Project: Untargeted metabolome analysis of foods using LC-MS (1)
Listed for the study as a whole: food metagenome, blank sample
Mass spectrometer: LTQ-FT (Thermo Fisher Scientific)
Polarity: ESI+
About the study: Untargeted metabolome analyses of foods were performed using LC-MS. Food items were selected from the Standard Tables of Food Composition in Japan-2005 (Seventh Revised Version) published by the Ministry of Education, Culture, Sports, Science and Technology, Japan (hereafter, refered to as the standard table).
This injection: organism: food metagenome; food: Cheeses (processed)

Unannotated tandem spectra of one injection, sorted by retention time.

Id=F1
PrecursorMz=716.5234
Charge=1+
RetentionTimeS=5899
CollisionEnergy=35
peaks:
(575.5211 100%)
//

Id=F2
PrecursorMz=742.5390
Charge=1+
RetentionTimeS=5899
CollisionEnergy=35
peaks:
(602.5499 96%)
(601.5480 100%)
//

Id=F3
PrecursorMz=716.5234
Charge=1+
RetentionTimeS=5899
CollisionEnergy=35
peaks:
(576.4857 7%)
(575.5155 100%)
//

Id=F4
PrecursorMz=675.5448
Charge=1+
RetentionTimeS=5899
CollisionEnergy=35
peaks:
(657.6126 100%)
(639.5146 3%)
(626.2674 3%)
(598.5024 6%)
(588.9398 3%)
(535.5058 3%)
(523.0264 3%)
(449.4872 3%)
(447.2400 3%)
(384.3472 2%)
//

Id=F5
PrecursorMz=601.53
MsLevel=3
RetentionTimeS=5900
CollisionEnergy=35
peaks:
(584.1352 2%)
(557.3440 3%)
(545.5274 9%)
(527.5827 28%)
(509.4729 5%)
(491.5385 5%)
(417.6309 3%)
(403.7476 2%)
(339.3345 15%)
(335.3258 5%)
(334.1113 4%)
(323.5653 5%)
(321.5066 5%)
(319.3262 42%)
(303.3677 3%)
(301.4760 17%)
(285.3656 4%)
(283.5847 2%)
(277.3023 2%)
(265.2752 100%)
(263.3194 54%)
(249.0153 6%)
(247.3038 24%)
(245.2099 20%)
(243.3679 3%)
(231.2475 4%)
(219.3418 4%)
(207.1817 3%)
(203.1557 5%)
(199.1342 4%)
(195.1213 3%)
(189.1343 5%)
(187.0648 3%)
(175.1847 4%)
(169.2941 3%)
//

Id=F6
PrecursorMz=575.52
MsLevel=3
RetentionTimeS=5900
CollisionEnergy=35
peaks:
(558.0364 6%)
(519.7557 8%)
(501.6833 31%)
(483.6934 10%)
(465.4880 10%)
(405.1871 4%)
(389.4221 11%)
(385.6188 3%)
(375.2955 3%)
(357.6683 5%)
(338.8411 4%)
(335.1092 8%)
(319.3626 70%)
(316.9445 6%)
(313.0784 9%)
(301.2507 5%)
(297.5811 8%)
(295.3646 7%)
(291.2460 7%)
(264.9239 11%)
(263.3002 100%)
(261.3666 6%)
(257.2391 3%)
(249.1307 3%)
(245.2441 34%)
(239.1120 78%)
(235.1535 7%)
(221.1112 6%)
(213.4228 17%)
(207.2243 12%)
(189.0098 23%)
(187.2626 3%)
(177.2212 17%)
(175.1616 13%)
(171.0941 3%)
(164.9647 4%)
//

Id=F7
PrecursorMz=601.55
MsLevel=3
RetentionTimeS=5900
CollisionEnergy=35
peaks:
(527.5300 37%)
(509.7066 23%)
(427.6476 14%)
(414.3809 15%)
(409.9016 24%)
(387.6218 13%)
(373.2658 27%)
(339.3499 34%)
(319.3513 96%)
(303.2118 25%)
(291.5108 11%)
(283.0555 13%)
(265.2783 99%)
(263.4449 100%)
(259.1609 6%)
(247.1550 41%)
(235.0369 3%)
(223.2537 8%)
(201.3112 16%)
(198.9373 12%)
(191.0226 28%)
(189.1948 23%)
(177.0625 36%)
(175.0472 8%)
//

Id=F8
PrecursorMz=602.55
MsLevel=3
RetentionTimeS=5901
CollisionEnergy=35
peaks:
(546.5708 10%)
(528.6325 10%)
(527.5878 37%)
(510.6088 6%)
(509.8654 4%)
(482.6138 4%)
(438.6721 10%)
(388.4035 7%)
(367.6742 3%)
(339.1221 5%)
(337.2618 6%)
(335.3613 5%)
(329.5123 10%)
(324.2460 12%)
(321.9089 11%)
(320.2303 26%)
(319.3358 85%)
(302.4794 19%)
(301.1985 7%)
(291.3763 9%)
(289.3764 9%)
(273.1711 4%)
(266.3147 23%)
(265.3293 86%)
(264.6997 27%)
(263.3299 100%)
(255.1319 4%)
(248.7898 21%)
(247.1411 45%)
(245.1808 17%)
(237.1343 3%)
(207.1979 4%)
(195.1711 3%)
(193.3371 3%)
(192.2094 4%)
(175.1882 7%)
//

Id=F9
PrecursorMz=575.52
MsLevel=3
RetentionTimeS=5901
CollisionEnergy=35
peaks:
(519.3845 28%)
(501.5452 80%)
(483.4062 4%)
(465.4584 4%)
(389.2540 3%)
(375.5137 4%)
(337.0114 9%)
(335.4617 10%)
(331.4762 9%)
(321.7430 10%)
(319.3099 82%)
(317.5328 10%)
(313.2276 21%)
(303.3940 3%)
(301.2573 15%)
(297.4212 4%)
(295.5721 3%)
(281.3976 2%)
(277.0789 19%)
(263.2529 100%)
(245.0943 12%)
(239.0274 91%)
(237.3927 26%)
(235.2328 17%)
(227.1243 14%)
(223.1245 8%)
(221.2861 16%)
(207.2319 8%)
(204.9719 6%)
(203.1115 3%)
(199.1602 10%)
(193.1848 25%)
(189.0526 14%)
(176.9758 15%)
(175.3150 10%)
//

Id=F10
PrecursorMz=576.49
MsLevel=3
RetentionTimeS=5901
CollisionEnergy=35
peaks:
(557.5352 7%)
(519.6155 5%)
(501.5536 30%)
(483.6271 6%)
(463.7826 4%)
(361.5090 11%)
(335.4164 10%)
(321.2498 4%)
(319.3670 81%)
(314.4204 8%)
(313.3105 5%)
(283.3611 4%)
(275.2615 8%)
(265.1937 15%)
(264.3560 6%)
(263.2389 100%)
(255.2587 5%)
(250.5594 5%)
(249.3121 9%)
(247.2630 7%)
(245.2164 28%)
(239.1221 53%)
(235.1840 10%)
(227.1143 4%)
(221.1473 8%)
(203.9689 4%)
(203.2664 11%)
(201.0991 7%)
(189.0603 8%)
(187.2074 6%)
(185.0993 5%)
(177.0528 8%)
(175.0946 18%)
(173.0757 5%)
(171.0694 5%)
(163.0658 10%)
//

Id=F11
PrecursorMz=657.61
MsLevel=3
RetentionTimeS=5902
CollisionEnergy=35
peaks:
(598.4601 100%)
(474.5352 7%)
(393.3263 12%)
(318.6688 7%)
(238.1219 7%)
(236.1341 12%)
(184.3059 33%)
//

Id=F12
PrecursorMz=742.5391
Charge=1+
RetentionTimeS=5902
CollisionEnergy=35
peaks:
(601.5380 100%)
//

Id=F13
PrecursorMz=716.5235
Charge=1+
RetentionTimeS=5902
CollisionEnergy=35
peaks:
(575.5399 100%)
//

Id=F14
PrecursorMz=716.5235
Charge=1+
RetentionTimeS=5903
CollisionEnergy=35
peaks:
(576.5892 5%)
(575.5395 100%)
//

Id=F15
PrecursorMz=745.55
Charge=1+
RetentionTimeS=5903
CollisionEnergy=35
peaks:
(727.6590 2%)
(647.7153 2%)
(604.6014 100%)
(603.7658 33%)
(602.6050 11%)
(601.8837 3%)
//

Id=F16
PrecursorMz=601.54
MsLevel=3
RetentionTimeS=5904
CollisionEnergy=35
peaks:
(545.6152 25%)
(527.6950 42%)
(509.7717 9%)
(481.9500 6%)
(415.5717 5%)
(345.2416 6%)
(339.5903 5%)
(337.7611 5%)
(323.3978 5%)
(321.3428 8%)
(319.8228 2%)
(319.1884 46%)
(317.4326 3%)
(303.6703 3%)
(291.3358 6%)
(276.8945 2%)
(275.4354 5%)
(265.3302 100%)
(263.1050 37%)
(249.2322 11%)
(247.3868 34%)
(245.3009 38%)
(223.2148 3%)
(221.1996 4%)
(219.3361 3%)
(207.1601 10%)
(203.4203 5%)
(198.9709 6%)
(192.9603 3%)
(191.2175 3%)
(187.1564 7%)
(184.9843 5%)
(177.2504 6%)
(175.1267 13%)
(171.0951 3%)
//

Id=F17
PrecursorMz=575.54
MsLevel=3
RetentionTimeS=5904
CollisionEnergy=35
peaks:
(519.7069 9%)
(501.5721 71%)
(483.6086 11%)
(465.8256 6%)
(397.8121 4%)
(376.1936 4%)
(373.6694 6%)
(361.5064 20%)
(335.1086 4%)
(319.3192 98%)
(313.1426 20%)
(301.3971 21%)
(297.2795 7%)
(283.2630 12%)
(275.2794 5%)
(273.2418 4%)
(265.1082 10%)
(263.2677 100%)
(257.4671 4%)
(255.3522 12%)
(249.2892 10%)
(245.2101 28%)
(244.0386 5%)
(239.0254 85%)
(237.3225 8%)
(231.2669 4%)
(220.8667 19%)
(203.1149 4%)
(199.1611 8%)
(195.1208 10%)
(191.2843 7%)
(189.2785 14%)
(177.2623 17%)
(175.1414 8%)
(163.0586 7%)
(160.9467 5%)
//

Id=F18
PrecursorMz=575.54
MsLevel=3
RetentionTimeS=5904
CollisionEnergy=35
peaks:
(519.3230 18%)
(501.5064 49%)
(375.4645 8%)
(361.3401 6%)
(319.3712 95%)
(317.5031 7%)
(313.1858 26%)
(311.2432 6%)
(303.3218 7%)
(301.2657 13%)
(297.5103 7%)
(283.2985 9%)
(273.4016 11%)
(265.4960 14%)
(263.1637 100%)
(261.3334 5%)
(257.1465 6%)
(249.2509 18%)
(245.1448 30%)
(243.3326 7%)
(241.2448 6%)
(239.1935 86%)
(235.1812 11%)
(227.0816 8%)
(222.8663 5%)
(220.9078 16%)
(217.3241 7%)
(207.3774 9%)
(203.2158 8%)
(199.1810 11%)
(189.0207 17%)
(185.1731 18%)
(179.2029 9%)
(177.0569 8%)
(175.1264 11%)
(163.2052 13%)
//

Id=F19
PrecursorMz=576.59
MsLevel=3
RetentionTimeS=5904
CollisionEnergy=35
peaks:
(519.7618 7%)
(502.5419 7%)
(501.5940 43%)
(483.7190 9%)
(400.4688 4%)
(389.4136 7%)
(375.6070 7%)
(357.7552 3%)
(337.1496 4%)
(335.3904 5%)
(319.3827 100%)
(313.1948 3%)
(301.5055 4%)
(297.3409 4%)
(283.7098 3%)
(279.3506 5%)
(277.3237 7%)
(265.5298 9%)
(263.2428 77%)
(255.1880 8%)
(249.0360 3%)
(247.0382 3%)
(245.2510 38%)
(240.2916 5%)
(239.1328 49%)
(237.4065 14%)
(235.1532 3%)
(221.6135 3%)
(220.9777 16%)
(203.2812 6%)
(201.2572 3%)
(199.2957 7%)
(189.2688 14%)
(177.1198 13%)
(175.1821 10%)
(163.1459 3%)
//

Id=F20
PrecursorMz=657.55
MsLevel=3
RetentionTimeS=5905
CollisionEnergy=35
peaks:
(613.0931 3%)
(598.4335 100%)
(595.3508 16%)
(474.5017 39%)
(401.6781 14%)
(373.2030 6%)
(264.2295 4%)
(184.1802 4%)
//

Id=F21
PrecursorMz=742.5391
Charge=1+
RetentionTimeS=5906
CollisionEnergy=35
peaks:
(603.7058 100%)
(603.0228 41%)
(601.5392 10%)
//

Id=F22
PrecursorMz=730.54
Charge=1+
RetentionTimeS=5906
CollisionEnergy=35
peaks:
(712.3891 2%)
(589.5383 100%)
(579.7354 2%)
(575.5264 6%)
//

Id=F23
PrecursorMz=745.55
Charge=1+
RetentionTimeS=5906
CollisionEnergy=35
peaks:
(643.1104 3%)
(604.6501 100%)
(603.6377 30%)
(602.3902 13%)
//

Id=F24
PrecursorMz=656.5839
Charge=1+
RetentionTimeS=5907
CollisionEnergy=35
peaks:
(638.7491 2%)
(595.3638 3%)
(551.9118 3%)
(523.4874 63%)
(504.7179 2%)
(495.5078 60%)
(467.4492 45%)
(439.4494 27%)
(411.3342 61%)
(383.4223 100%)
(355.3373 11%)
//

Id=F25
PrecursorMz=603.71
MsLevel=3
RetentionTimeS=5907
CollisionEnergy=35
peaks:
(547.7018 26%)
(529.3193 14%)
(512.1552 42%)
(343.3425 15%)
(339.3814 13%)
(338.3797 16%)
(335.1108 11%)
(322.5400 33%)
(321.5541 7%)
(320.4863 23%)
(319.7715 31%)
(303.4365 30%)
(292.0956 8%)
(285.4667 8%)
(267.2676 18%)
(266.3795 66%)
(265.3336 100%)
(264.3252 17%)
(263.2016 53%)
(249.3787 8%)
(247.2938 38%)
(235.2024 12%)
(228.3921 19%)
(217.2377 24%)
(207.2459 9%)
(186.2664 30%)
(178.2731 27%)
(177.1590 23%)
(172.9386 23%)
(170.5381 7%)
//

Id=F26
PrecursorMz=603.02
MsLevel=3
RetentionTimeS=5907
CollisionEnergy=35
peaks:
(529.8895 19%)
(528.6618 11%)
(511.3235 3%)
(510.7136 18%)
(401.6815 3%)
(389.3449 9%)
(339.1527 40%)
(337.1838 3%)
(336.4531 4%)
(322.2485 10%)
(321.3459 36%)
(320.1907 4%)
(283.1263 12%)
(279.7247 8%)
(266.2564 36%)
(265.3336 100%)
(264.6919 23%)
(263.3286 24%)
(262.6969 17%)
(248.0410 9%)
(247.3231 37%)
(246.3772 13%)
(214.1763 6%)
(213.2065 3%)
(186.9944 7%)
(173.3875 4%)
//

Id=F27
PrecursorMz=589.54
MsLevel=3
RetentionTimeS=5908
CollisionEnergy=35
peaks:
(515.4941 87%)
(410.0392 55%)
(307.2646 14%)
(263.3013 100%)
(235.0731 40%)
(231.3809 55%)
(225.1093 40%)
(188.9590 45%)
//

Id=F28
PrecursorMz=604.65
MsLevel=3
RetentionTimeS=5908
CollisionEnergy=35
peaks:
(502.8171 18%)
(339.5426 100%)
(322.3167 40%)
(320.3882 57%)
(303.7319 33%)
(266.5570 23%)
(252.3116 82%)
(247.7479 32%)
(245.1464 45%)
//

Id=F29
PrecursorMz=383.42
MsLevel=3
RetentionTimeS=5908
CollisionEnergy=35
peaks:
(211.1985 31%)
(183.3229 69%)
(173.1574 24%)
(155.1010 100%)
(151.0803 25%)
(126.9911 41%)
//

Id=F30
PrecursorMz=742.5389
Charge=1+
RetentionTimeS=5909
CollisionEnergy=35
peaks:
(603.7692 100%)
(603.0496 64%)
(601.5577 10%)
//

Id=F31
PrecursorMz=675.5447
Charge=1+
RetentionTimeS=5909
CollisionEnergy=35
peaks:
(658.4573 31%)
(657.4487 100%)
(631.0359 4%)
(598.4806 9%)
(561.8632 5%)
(522.9333 3%)
(342.2950 2%)
//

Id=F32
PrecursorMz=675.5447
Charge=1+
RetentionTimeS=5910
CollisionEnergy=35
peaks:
(659.5358 100%)
(658.5701 14%)
(634.5873 11%)
(631.7003 3%)
(629.3284 9%)
(600.6350 4%)
(589.5618 6%)
(578.8564 2%)
(568.9590 2%)
(567.3459 3%)
(562.4896 2%)
(561.6198 3%)
(545.7427 3%)
(538.3533 5%)
(535.7990 4%)
(529.7005 2%)
(513.5612 4%)
(477.3360 2%)
(449.4901 3%)
(447.3109 6%)
(376.2717 3%)
(369.3544 3%)
(367.1458 6%)
(360.0328 2%)
(261.1548 3%)
(245.0995 2%)
(197.0699 2%)
//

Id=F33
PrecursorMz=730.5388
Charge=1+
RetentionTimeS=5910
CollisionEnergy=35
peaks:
(589.5081 100%)
(580.5939 4%)
(575.5061 6%)
//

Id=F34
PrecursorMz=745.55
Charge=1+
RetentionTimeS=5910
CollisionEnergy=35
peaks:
(728.4338 2%)
(604.5530 100%)
(603.5616 36%)
(602.5580 14%)
(601.5953 4%)
//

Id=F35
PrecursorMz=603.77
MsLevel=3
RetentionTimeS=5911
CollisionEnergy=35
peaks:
(546.2520 9%)
(529.4499 65%)
(436.3511 16%)
(427.5610 13%)
(341.0767 14%)
(340.1758 12%)
(339.2978 66%)
(337.6073 6%)
(323.5167 31%)
(322.5121 12%)
(321.2428 15%)
(320.2165 33%)
(305.7394 9%)
(302.3225 9%)
(267.2457 17%)
(265.3490 100%)
(263.1227 25%)
(248.1539 26%)
(246.6877 7%)
(218.2704 11%)
(204.6327 8%)
(174.2061 12%)
//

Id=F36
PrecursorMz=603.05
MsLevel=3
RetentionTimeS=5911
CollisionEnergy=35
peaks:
(585.6388 19%)
(529.8134 22%)
(511.6473 34%)
(510.7994 11%)
(446.2405 9%)
(438.5480 10%)
(427.9233 9%)
(417.3903 6%)
(402.6490 14%)
(378.1677 23%)
(343.2141 5%)
(339.3850 51%)
(321.5192 10%)
(320.6597 69%)
(319.6628 6%)
(303.4218 6%)
(302.6217 7%)
(280.3533 29%)
(276.5994 11%)
(267.2210 8%)
(266.2941 66%)
(265.2599 100%)
(264.2605 25%)
(263.1794 30%)
(256.0486 13%)
(255.2861 16%)
(251.1685 5%)
(248.3271 9%)
(247.4551 12%)
(246.2622 14%)
(243.2350 4%)
(205.0960 15%)
(201.1587 5%)
(185.2910 36%)
(178.0473 13%)
(175.7060 17%)
//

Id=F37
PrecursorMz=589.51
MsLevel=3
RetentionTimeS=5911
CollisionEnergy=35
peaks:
(533.3159 34%)
(515.5760 19%)
(497.7224 26%)
(409.5025 11%)
(387.6802 11%)
(385.6622 6%)
(327.3137 26%)
(321.7529 7%)
(319.1319 21%)
(283.4795 11%)
(279.3419 14%)
(277.4207 6%)
(265.4944 5%)
(263.1803 100%)
(253.1481 8%)
(252.4068 5%)
(245.2082 27%)
(237.3021 15%)
(235.3459 21%)
(231.3072 2%)
(217.1831 18%)
(207.4607 24%)
(193.2169 33%)
(185.4328 24%)
(179.0200 5%)
(177.3444 49%)
(175.1564 12%)
//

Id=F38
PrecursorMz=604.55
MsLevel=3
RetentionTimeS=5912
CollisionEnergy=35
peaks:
(528.8250 50%)
(340.7341 43%)
(266.3695 100%)
(265.5911 62%)
(264.1927 15%)
(253.5374 25%)
(248.9317 62%)
(248.1416 55%)
(247.2827 35%)
(188.1675 29%)
//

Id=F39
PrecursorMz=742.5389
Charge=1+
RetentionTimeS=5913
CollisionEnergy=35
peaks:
(603.5815 100%)
(602.7589 18%)
(601.5112 5%)
//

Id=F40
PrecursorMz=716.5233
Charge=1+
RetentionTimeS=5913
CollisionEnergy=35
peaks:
(577.5414 35%)
(576.5714 100%)
(575.6535 13%)
//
